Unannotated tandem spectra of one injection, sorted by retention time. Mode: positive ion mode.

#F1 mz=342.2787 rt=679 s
BEGIN PEAKS
	m/z 81.071 intensidad 10
	m/z 85.105 intensidad 14
	m/z 97.101 intensidad 9
	m/z 125.995 intensidad 10
	m/z 139.149 intensidad 8
	m/z 165.107 intensidad 9
	m/z 184.070 intensidad 100
	m/z 185.074 intensidad 13
	m/z 225.164 intensidad 9
	m/z 227.099 intensidad 9
	m/z 256.236 intensidad 9
	m/z 262.252 intensidad 44
	m/z 266.283 intensidad 9
	m/z 269.122 intensidad 9
	m/z 283.092 intensidad 11
	m/z 301.162 intensidad 11
	m/z 340.153 intensidad 8
	m/z 342.278 intensidad 24
END PEAKS

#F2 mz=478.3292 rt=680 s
BEGIN PEAKS
	m/z 155.093 intensidad 15
	m/z 181.048 intensidad 15
	m/z 184.071 intensidad 15
	m/z 189.001 intensidad 9
	m/z 203.020 intensidad 11
	m/z 224.075 intensidad 9
	m/z 251.198 intensidad 13
	m/z 270.827 intensidad 12
	m/z 283.240 intensidad 15
	m/z 337.166 intensidad 14
	m/z 380.038 intensidad 12
	m/z 409.740 intensidad 9
	m/z 441.370 intensidad 11
	m/z 459.379 intensidad 15
	m/z 459.806 intensidad 12
	m/z 470.424 intensidad 9
	m/z 476.370 intensidad 11
	m/z 478.333 intensidad 100
END PEAKS

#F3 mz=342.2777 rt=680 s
BEGIN PEAKS
	m/z 82.062 intensidad 14
	m/z 86.096 intensidad 9
	m/z 102.083 intensidad 9
	m/z 163.147 intensidad 13
	m/z 184.073 intensidad 100
	m/z 185.072 intensidad 16
	m/z 185.993 intensidad 17
	m/z 194.072 intensidad 10
	m/z 239.227 intensidad 11
	m/z 240.234 intensidad 12
	m/z 242.106 intensidad 12
	m/z 262.253 intensidad 32
	m/z 264.273 intensidad 12
	m/z 277.091 intensidad 12
	m/z 312.127 intensidad 8
	m/z 313.063 intensidad 9
	m/z 340.353 intensidad 20
	m/z 342.276 intensidad 14
END PEAKS

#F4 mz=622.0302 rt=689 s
BEGIN PEAKS
	m/z 173.000 intensidad 3
	m/z 188.040 intensidad 3
	m/z 245.938 intensidad 4
	m/z 282.279 intensidad 5
	m/z 317.198 intensidad 5
	m/z 331.955 intensidad 4
	m/z 337.236 intensidad 7
	m/z 339.253 intensidad 15
	m/z 415.970 intensidad 5
	m/z 475.997 intensidad 6
	m/z 477.018 intensidad 3
	m/z 540.002 intensidad 5
	m/z 601.466 intensidad 3
	m/z 618.474 intensidad 6
	m/z 619.432 intensidad 5
	m/z 619.489 intensidad 53
	m/z 620.495 intensidad 15
	m/z 622.029 intensidad 100
END PEAKS

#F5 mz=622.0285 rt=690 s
BEGIN PEAKS
	m/z 184.113 intensidad 5
	m/z 187.973 intensidad 4
	m/z 233.914 intensidad 4
	m/z 244.930 intensidad 4
	m/z 274.935 intensidad 5
	m/z 287.152 intensidad 4
	m/z 339.249 intensidad 12
	m/z 449.222 intensidad 4
	m/z 477.987 intensidad 5
	m/z 492.512 intensidad 4
	m/z 524.396 intensidad 5
	m/z 540.003 intensidad 11
	m/z 602.026 intensidad 4
	m/z 618.484 intensidad 19
	m/z 619.489 intensidad 100
	m/z 620.397 intensidad 5
	m/z 620.496 intensidad 33
	m/z 622.033 intensidad 83
END PEAKS

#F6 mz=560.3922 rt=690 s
BEGIN PEAKS
	m/z 87.051 intensidad 9
	m/z 101.060 intensidad 14
	m/z 145.103 intensidad 10
	m/z 146.105 intensidad 9
	m/z 162.128 intensidad 12
	m/z 184.072 intensidad 10
	m/z 202.166 intensidad 14
	m/z 236.125 intensidad 10
	m/z 264.261 intensidad 8
	m/z 300.062 intensidad 10
	m/z 346.261 intensidad 11
	m/z 355.332 intensidad 9
	m/z 497.440 intensidad 12
	m/z 521.419 intensidad 10
	m/z 547.424 intensidad 10
	m/z 557.428 intensidad 48
	m/z 558.458 intensidad 20
	m/z 560.391 intensidad 100
END PEAKS

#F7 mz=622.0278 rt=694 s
BEGIN PEAKS
	m/z 157.127 intensidad 4
	m/z 184.072 intensidad 5
	m/z 228.912 intensidad 5
	m/z 229.922 intensidad 5
	m/z 287.950 intensidad 7
	m/z 294.061 intensidad 4
	m/z 333.955 intensidad 5
	m/z 338.242 intensidad 6
	m/z 339.250 intensidad 38
	m/z 340.256 intensidad 15
	m/z 455.981 intensidad 4
	m/z 475.982 intensidad 5
	m/z 477.985 intensidad 5
	m/z 539.996 intensidad 11
	m/z 618.460 intensidad 7
	m/z 619.490 intensidad 96
	m/z 620.494 intensidad 40
	m/z 622.023 intensidad 100
END PEAKS

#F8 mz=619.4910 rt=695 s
BEGIN PEAKS
	m/z 85.100 intensidad 3
	m/z 125.992 intensidad 2
	m/z 212.918 intensidad 3
	m/z 225.930 intensidad 2
	m/z 248.915 intensidad 5
	m/z 269.932 intensidad 4
	m/z 274.932 intensidad 3
	m/z 300.257 intensidad 2
	m/z 322.035 intensidad 2
	m/z 337.236 intensidad 9
	m/z 339.251 intensidad 48
	m/z 340.260 intensidad 8
	m/z 373.961 intensidad 2
	m/z 393.968 intensidad 2
	m/z 456.294 intensidad 2
	m/z 539.999 intensidad 3
	m/z 617.476 intensidad 42
	m/z 619.494 intensidad 100
END PEAKS

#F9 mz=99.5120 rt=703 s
BEGIN PEAKS
	m/z 76.930 intensidad 9
	m/z 78.998 intensidad 4
	m/z 88.004 intensidad 89
	m/z 89.004 intensidad 15
	m/z 96.991 intensidad 14
	m/z 97.009 intensidad 100
	m/z 98.006 intensidad 30
END PEAKS

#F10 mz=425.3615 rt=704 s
BEGIN PEAKS
	m/z 86.095 intensidad 12
	m/z 122.973 intensidad 15
	m/z 123.116 intensidad 10
	m/z 151.005 intensidad 10
	m/z 157.021 intensidad 9
	m/z 163.014 intensidad 23
	m/z 171.011 intensidad 17
	m/z 174.992 intensidad 9
	m/z 176.980 intensidad 10
	m/z 184.074 intensidad 23
	m/z 191.003 intensidad 8
	m/z 223.071 intensidad 9
	m/z 226.069 intensidad 9
	m/z 335.160 intensidad 11
	m/z 338.170 intensidad 11
	m/z 339.160 intensidad 14
	m/z 340.163 intensidad 10
	m/z 425.361 intensidad 100
END PEAKS

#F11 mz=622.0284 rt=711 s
BEGIN PEAKS
	m/z 133.099 intensidad 8
	m/z 247.927 intensidad 5
	m/z 266.930 intensidad 6
	m/z 269.937 intensidad 9
	m/z 289.943 intensidad 6
	m/z 310.224 intensidad 5
	m/z 311.937 intensidad 6
	m/z 331.956 intensidad 7
	m/z 339.251 intensidad 17
	m/z 340.257 intensidad 9
	m/z 413.974 intensidad 5
	m/z 477.978 intensidad 8
	m/z 540.010 intensidad 7
	m/z 558.024 intensidad 5
	m/z 619.419 intensidad 5
	m/z 619.492 intensidad 59
	m/z 620.491 intensidad 33
	m/z 622.030 intensidad 100
END PEAKS

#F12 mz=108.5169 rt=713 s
BEGIN PEAKS
	m/z 78.998 intensidad 45
	m/z 88.000 intensidad 39
	m/z 91.055 intensidad 44
	m/z 106.014 intensidad 100
END PEAKS

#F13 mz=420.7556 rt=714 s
BEGIN PEAKS
	m/z 81.074 intensidad 24
	m/z 86.095 intensidad 37
	m/z 125.002 intensidad 32
	m/z 149.024 intensidad 29
	m/z 163.018 intensidad 41
	m/z 171.001 intensidad 33
	m/z 184.074 intensidad 100
	m/z 186.979 intensidad 17
	m/z 195.069 intensidad 18
	m/z 229.043 intensidad 27
	m/z 231.028 intensidad 18
	m/z 337.169 intensidad 59
	m/z 338.164 intensidad 23
	m/z 339.153 intensidad 37
	m/z 363.184 intensidad 42
	m/z 364.186 intensidad 25
	m/z 365.183 intensidad 42
	m/z 420.753 intensidad 28
END PEAKS

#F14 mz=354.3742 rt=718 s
BEGIN PEAKS
	m/z 82.064 intensidad 6
	m/z 111.042 intensidad 7
	m/z 136.050 intensidad 7
	m/z 137.072 intensidad 6
	m/z 163.073 intensidad 6
	m/z 182.122 intensidad 6
	m/z 184.076 intensidad 11
	m/z 185.078 intensidad 5
	m/z 235.130 intensidad 15
	m/z 243.260 intensidad 5
	m/z 251.131 intensidad 6
	m/z 279.055 intensidad 7
	m/z 284.294 intensidad 13
	m/z 285.124 intensidad 7
	m/z 285.296 intensidad 6
	m/z 286.296 intensidad 7
	m/z 321.712 intensidad 9
	m/z 354.376 intensidad 100
END PEAKS

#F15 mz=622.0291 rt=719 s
BEGIN PEAKS
	m/z 97.097 intensidad 3
	m/z 186.958 intensidad 4
	m/z 204.976 intensidad 5
	m/z 212.907 intensidad 4
	m/z 229.918 intensidad 4
	m/z 245.938 intensidad 6
	m/z 254.922 intensidad 3
	m/z 274.934 intensidad 5
	m/z 287.944 intensidad 4
	m/z 289.942 intensidad 5
	m/z 339.252 intensidad 5
	m/z 393.976 intensidad 4
	m/z 540.000 intensidad 4
	m/z 558.027 intensidad 5
	m/z 608.372 intensidad 3
	m/z 619.483 intensidad 17
	m/z 620.490 intensidad 11
	m/z 622.031 intensidad 100
END PEAKS

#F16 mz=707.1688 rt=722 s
BEGIN PEAKS
	m/z 184.071 intensidad 100
	m/z 185.077 intensidad 15
	m/z 186.079 intensidad 9
	m/z 266.997 intensidad 5
	m/z 268.002 intensidad 6
	m/z 283.039 intensidad 9
	m/z 285.012 intensidad 6
	m/z 297.082 intensidad 7
	m/z 299.063 intensidad 11
	m/z 300.067 intensidad 6
	m/z 361.146 intensidad 5
	m/z 371.100 intensidad 8
	m/z 373.096 intensidad 8
	m/z 429.093 intensidad 5
	m/z 447.115 intensidad 8
	m/z 703.575 intensidad 13
	m/z 704.578 intensidad 5
	m/z 707.174 intensidad 84
END PEAKS

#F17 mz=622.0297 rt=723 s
BEGIN PEAKS
	m/z 115.087 intensidad 4
	m/z 131.958 intensidad 5
	m/z 220.918 intensidad 4
	m/z 245.941 intensidad 5
	m/z 269.928 intensidad 5
	m/z 290.929 intensidad 4
	m/z 320.237 intensidad 5
	m/z 339.257 intensidad 11
	m/z 351.954 intensidad 6
	m/z 391.182 intensidad 5
	m/z 393.968 intensidad 7
	m/z 475.992 intensidad 6
	m/z 477.991 intensidad 7
	m/z 558.023 intensidad 5
	m/z 619.488 intensidad 42
	m/z 620.489 intensidad 12
	m/z 620.517 intensidad 7
	m/z 622.029 intensidad 100
END PEAKS

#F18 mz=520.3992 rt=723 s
BEGIN PEAKS
	m/z 176.989 intensidad 17
	m/z 184.068 intensidad 13
	m/z 191.106 intensidad 16
	m/z 221.097 intensidad 9
	m/z 240.095 intensidad 11
	m/z 250.144 intensidad 52
	m/z 251.145 intensidad 27
	m/z 278.142 intensidad 24
	m/z 279.133 intensidad 11
	m/z 291.115 intensidad 9
	m/z 296.156 intensidad 33
	m/z 333.109 intensidad 10
	m/z 357.211 intensidad 10
	m/z 459.346 intensidad 13
	m/z 466.801 intensidad 10
	m/z 507.109 intensidad 12
	m/z 517.282 intensidad 9
	m/z 520.406 intensidad 100
END PEAKS

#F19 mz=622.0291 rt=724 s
BEGIN PEAKS
	m/z 227.921 intensidad 5
	m/z 232.920 intensidad 3
	m/z 246.922 intensidad 3
	m/z 247.932 intensidad 4
	m/z 268.930 intensidad 4
	m/z 268.985 intensidad 3
	m/z 288.930 intensidad 3
	m/z 289.946 intensidad 4
	m/z 323.261 intensidad 5
	m/z 331.956 intensidad 5
	m/z 339.260 intensidad 5
	m/z 373.974 intensidad 3
	m/z 540.005 intensidad 6
	m/z 558.019 intensidad 6
	m/z 618.839 intensidad 3
	m/z 619.495 intensidad 24
	m/z 620.493 intensidad 15
	m/z 622.030 intensidad 100
END PEAKS

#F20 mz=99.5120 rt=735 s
BEGIN PEAKS
	m/z 78.997 intensidad 27
	m/z 88.004 intensidad 100
	m/z 89.002 intensidad 13
	m/z 97.009 intensidad 94
	m/z 98.011 intensidad 38
END PEAKS

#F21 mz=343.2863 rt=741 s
BEGIN PEAKS
	m/z 85.101 intensidad 7
	m/z 124.999 intensidad 5
	m/z 151.140 intensidad 6
	m/z 153.000 intensidad 7
	m/z 184.074 intensidad 100
	m/z 221.111 intensidad 6
	m/z 236.243 intensidad 8
	m/z 239.228 intensidad 6
	m/z 264.267 intensidad 24
	m/z 278.178 intensidad 8
	m/z 283.219 intensidad 6
	m/z 300.112 intensidad 7
	m/z 309.265 intensidad 6
	m/z 319.968 intensidad 4
	m/z 341.157 intensidad 7
	m/z 341.285 intensidad 6
	m/z 341.365 intensidad 11
	m/z 343.286 intensidad 11
END PEAKS

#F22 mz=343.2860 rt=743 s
BEGIN PEAKS
	m/z 82.063 intensidad 6
	m/z 86.094 intensidad 11
	m/z 99.111 intensidad 4
	m/z 122.923 intensidad 5
	m/z 126.001 intensidad 5
	m/z 165.171 intensidad 6
	m/z 174.140 intensidad 4
	m/z 184.073 intensidad 100
	m/z 186.082 intensidad 4
	m/z 249.251 intensidad 4
	m/z 252.240 intensidad 6
	m/z 256.265 intensidad 6
	m/z 257.263 intensidad 4
	m/z 264.235 intensidad 8
	m/z 264.268 intensidad 65
	m/z 265.266 intensidad 19
	m/z 266.812 intensidad 4
	m/z 308.189 intensidad 6
END PEAKS

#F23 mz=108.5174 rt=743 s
BEGIN PEAKS
	m/z 99.512 intensidad 97
	m/z 99.915 intensidad 39
	m/z 103.806 intensidad 100
END PEAKS

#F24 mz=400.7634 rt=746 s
BEGIN PEAKS
	m/z 95.086 intensidad 7
	m/z 124.998 intensidad 18
	m/z 154.963 intensidad 6
	m/z 155.991 intensidad 6
	m/z 184.073 intensidad 100
	m/z 251.997 intensidad 8
	m/z 264.267 intensidad 10
	m/z 294.116 intensidad 7
	m/z 294.155 intensidad 11
	m/z 339.161 intensidad 9
	m/z 371.254 intensidad 17
	m/z 380.250 intensidad 18
	m/z 381.250 intensidad 7
	m/z 382.251 intensidad 7
	m/z 389.257 intensidad 73
	m/z 389.760 intensidad 35
	m/z 390.259 intensidad 20
	m/z 390.753 intensidad 8
END PEAKS

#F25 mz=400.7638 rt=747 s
BEGIN PEAKS
	m/z 86.096 intensidad 12
	m/z 124.997 intensidad 14
	m/z 184.072 intensidad 100
	m/z 185.078 intensidad 16
	m/z 231.927 intensidad 10
	m/z 294.158 intensidad 11
	m/z 295.159 intensidad 9
	m/z 371.250 intensidad 28
	m/z 371.756 intensidad 9
	m/z 372.735 intensidad 8
	m/z 380.250 intensidad 28
	m/z 381.247 intensidad 8
	m/z 389.259 intensidad 58
	m/z 389.759 intensidad 30
	m/z 390.253 intensidad 19
	m/z 390.756 intensidad 8
	m/z 391.259 intensidad 8
	m/z 391.760 intensidad 9
END PEAKS

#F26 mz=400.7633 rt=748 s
BEGIN PEAKS
	m/z 86.096 intensidad 11
	m/z 125.000 intensidad 17
	m/z 156.037 intensidad 6
	m/z 184.074 intensidad 100
	m/z 185.084 intensidad 7
	m/z 259.998 intensidad 7
	m/z 262.253 intensidad 11
	m/z 264.269 intensidad 12
	m/z 276.008 intensidad 7
	m/z 371.245 intensidad 26
	m/z 371.741 intensidad 11
	m/z 380.257 intensidad 22
	m/z 380.752 intensidad 18
	m/z 381.245 intensidad 17
	m/z 389.256 intensidad 86
	m/z 389.755 intensidad 22
	m/z 390.252 intensidad 30
	m/z 390.757 intensidad 7
END PEAKS

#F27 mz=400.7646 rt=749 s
BEGIN PEAKS
	m/z 86.096 intensidad 11
	m/z 125.001 intensidad 10
	m/z 144.997 intensidad 13
	m/z 184.073 intensidad 100
	m/z 185.071 intensidad 9
	m/z 196.026 intensidad 9
	m/z 264.263 intensidad 16
	m/z 293.159 intensidad 12
	m/z 352.122 intensidad 9
	m/z 371.247 intensidad 17
	m/z 372.240 intensidad 10
	m/z 380.250 intensidad 41
	m/z 380.753 intensidad 22
	m/z 381.250 intensidad 13
	m/z 381.749 intensidad 12
	m/z 389.255 intensidad 78
	m/z 389.758 intensidad 79
	m/z 390.251 intensidad 28
END PEAKS

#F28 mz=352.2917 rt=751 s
BEGIN PEAKS
	m/z 86.097 intensidad 4
	m/z 125.000 intensidad 5
	m/z 184.074 intensidad 100
	m/z 185.077 intensidad 10
	m/z 236.241 intensidad 4
	m/z 256.263 intensidad 5
	m/z 264.269 intensidad 69
	m/z 265.273 intensidad 13
	m/z 343.287 intensidad 8
	m/z 343.792 intensidad 4
END PEAKS

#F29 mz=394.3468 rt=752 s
BEGIN PEAKS
	m/z 123.086 intensidad 3
	m/z 124.999 intensidad 4
	m/z 134.096 intensidad 9
	m/z 135.102 intensidad 2
	m/z 179.067 intensidad 2
	m/z 184.074 intensidad 33
	m/z 185.066 intensidad 2
	m/z 251.070 intensidad 2
	m/z 264.266 intensidad 9
	m/z 265.273 intensidad 5
	m/z 282.248 intensidad 2
	m/z 307.739 intensidad 2
	m/z 322.258 intensidad 5
	m/z 323.257 intensidad 3
	m/z 336.274 intensidad 2
	m/z 337.279 intensidad 3
	m/z 385.830 intensidad 4
	m/z 394.347 intensidad 100
END PEAKS

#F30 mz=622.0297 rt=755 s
BEGIN PEAKS
	m/z 215.962 intensidad 4
	m/z 245.940 intensidad 5
	m/z 246.920 intensidad 8
	m/z 269.933 intensidad 4
	m/z 290.932 intensidad 5
	m/z 393.966 intensidad 12
	m/z 455.986 intensidad 12
	m/z 457.977 intensidad 5
	m/z 475.994 intensidad 9
	m/z 477.983 intensidad 5
	m/z 492.342 intensidad 5
	m/z 539.996 intensidad 7
	m/z 541.003 intensidad 5
	m/z 619.227 intensidad 5
	m/z 619.433 intensidad 4
	m/z 619.488 intensidad 10
	m/z 620.493 intensidad 5
	m/z 622.031 intensidad 100
END PEAKS

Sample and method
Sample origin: Homo sapiens
Acquired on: maXis 4G
Preparation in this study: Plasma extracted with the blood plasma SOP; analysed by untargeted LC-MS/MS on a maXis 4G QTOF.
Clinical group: liver cirrhosis
Material: blood plasma
Project: Nobel twin study blood plasma
Repository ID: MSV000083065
